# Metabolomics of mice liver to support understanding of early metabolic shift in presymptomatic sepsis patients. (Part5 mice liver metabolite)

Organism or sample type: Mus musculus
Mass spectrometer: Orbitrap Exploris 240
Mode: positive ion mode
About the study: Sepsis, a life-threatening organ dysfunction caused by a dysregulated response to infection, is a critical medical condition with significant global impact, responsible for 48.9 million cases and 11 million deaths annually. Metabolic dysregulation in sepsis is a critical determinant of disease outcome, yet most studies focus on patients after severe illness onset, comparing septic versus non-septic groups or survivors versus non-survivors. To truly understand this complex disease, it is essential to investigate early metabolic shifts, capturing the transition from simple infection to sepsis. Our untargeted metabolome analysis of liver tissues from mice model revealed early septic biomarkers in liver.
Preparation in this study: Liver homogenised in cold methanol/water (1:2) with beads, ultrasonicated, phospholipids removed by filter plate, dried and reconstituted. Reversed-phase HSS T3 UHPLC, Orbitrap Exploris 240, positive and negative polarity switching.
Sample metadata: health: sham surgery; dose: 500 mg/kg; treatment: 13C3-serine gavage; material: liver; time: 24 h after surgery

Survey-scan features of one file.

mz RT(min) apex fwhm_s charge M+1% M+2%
181.159 8.69 1.8e5 7 - - -
315.264 8.71 7.4e5 7 1 22 -
186.185 8.74 2.5e5 3 - - -
288.253 8.74 1.6e5 5 - - -
219.174 8.75 4.8e5 5 - - -
212.201 8.76 5.2e5 4 - - -
161.096 8.76 4.9e5 5 - - -
98.984 8.76 3.4e5 4 - - -
279.204 8.76 3.1e5 3 - - -
163.075 8.76 3.0e5 4 - - -
177.127 8.76 2.8e5 6 - - -
211.109 8.76 2.4e5 5 - - -
332.292 8.76 2.1e5 5 - - -
269.211 8.78 1.7e5 11 - - -
136.022 8.78 1.7e5 43 - - -
451.276 8.79 1.2e6 5 1 25 -
758.570 8.79 8.7e5 85 1 53 21
474.354 8.79 3.9e5 3 - - -
241.216 8.79 1.9e5 26 - - -
548.452 8.79 1.6e5 8 - - -
332.160 8.79 1.6e5 66 - - -
540.269 8.80 1.6e6 3 1 40 -
841.653 8.80 1.5e6 3 - - -
444.362 8.80 1.5e6 4 1 19 -
863.587 8.80 9.0e5 3 1 56 -
93.628 8.80 6.7e5 3 - - -
203.086 8.80 6.6e5 5 - - -
868.653 8.80 5.5e5 3 1 56 -
94.180 8.80 5.4e5 3 - - -
581.232 8.80 5.1e5 5 - - -
457.357 8.80 4.3e5 4 - - -
613.169 8.80 4.0e5 4 - - -
107.588 8.80 3.5e5 3 - - -
497.272 8.80 3.5e5 3 - - -
878.546 8.80 3.2e5 3 - - -
635.151 8.80 2.7e5 3 - - -
288.225 8.80 2.2e5 77 - - -
308.900 8.80 2.0e5 83 - - -
315.301 8.81 1.9e6 3 1 17 -
467.239 8.81 1.3e6 3 1 30 -
376.293 8.81 1.1e6 4 - - -
213.149 8.81 9.8e5 4 - - -
316.321 8.81 8.3e5 3 - - -
413.320 8.81 6.5e5 3 - - -
412.336 8.81 6.2e5 3 - - -
513.244 8.81 4.4e5 3 - - -
394.303 8.81 4.0e5 3 - - -
503.290 8.81 3.2e5 4 - - -
271.238 8.81 2.8e5 5 - - -
167.107 8.81 2.6e5 37 - - -
118.979 8.81 2.0e5 33 - - -
388.254 8.81 1.7e5 52 - - -
225.185 8.81 1.7e5 14 - - -
304.175 8.81 1.7e5 71 - - -
185.154 8.81 1.6e5 4 - - -
783.551 8.82 1.3e6 3 1 58 -
778.596 8.82 6.3e5 3 - - -
267.172 8.82 4.7e5 7 - - -
603.214 8.82 2.3e5 3 - - -
213.185 8.82 1.7e5 37 - - -
257.211 8.84 1.4e6 4 1 14 -
310.310 8.84 1.2e6 12 1 24 -
366.285 8.84 8.6e5 3 - - -
349.258 8.84 6.9e5 4 - - -
682.490 8.84 1.8e5 7 - - -
169.086 8.84 1.6e5 22 - - -
387.214 8.85 6.8e5 3 - - -
248.258 8.85 4.8e5 3 - - -
380.301 8.85 4.3e5 4 - - -
310.201 8.85 3.0e5 5 - - -
335.125 8.86 1.3e6 4 1 22 -
351.099 8.86 3.1e5 3 - - -
344.186 8.86 2.9e5 2 - - -
239.070 8.86 2.8e5 3 - - -
277.237 8.86 1.6e5 3 - - -
163.039 8.87 1.9e6 5 1 10 -
195.102 8.87 5.7e5 3 - - -
265.216 8.87 5.0e5 4 - - -
332.292 8.87 2.6e5 8 - - -
177.091 8.87 2.1e5 3 - - -
181.050 8.87 2.0e5 3 - - -
266.209 8.88 1.1e6 4 - - -
223.097 8.88 3.6e5 3 - - -
269.248 8.89 5.2e5 5 - - -
683.294 8.89 1.9e5 13 - - -
309.119 8.90 2.5e5 3 - - -
445.276 8.90 2.0e5 3 - - -
251.128 8.90 1.7e5 3 - - -
361.222 8.91 1.8e6 3 1 19 -
383.204 8.91 8.8e5 3 - - -
374.327 8.91 1.9e5 3 - - -
129.055 8.92 6.1e5 4 - - -
281.173 8.92 3.9e5 3 - - -
203.128 8.92 3.8e5 5 - - -
143.070 8.92 2.5e5 4 - - -
378.249 8.92 2.4e5 3 - - -
297.082 8.93 1.8e6 4 - - -
222.183 8.93 1.4e6 3 1 12 -
223.064 8.93 8.5e5 4 - - -
167.055 8.93 5.0e5 4 - - -
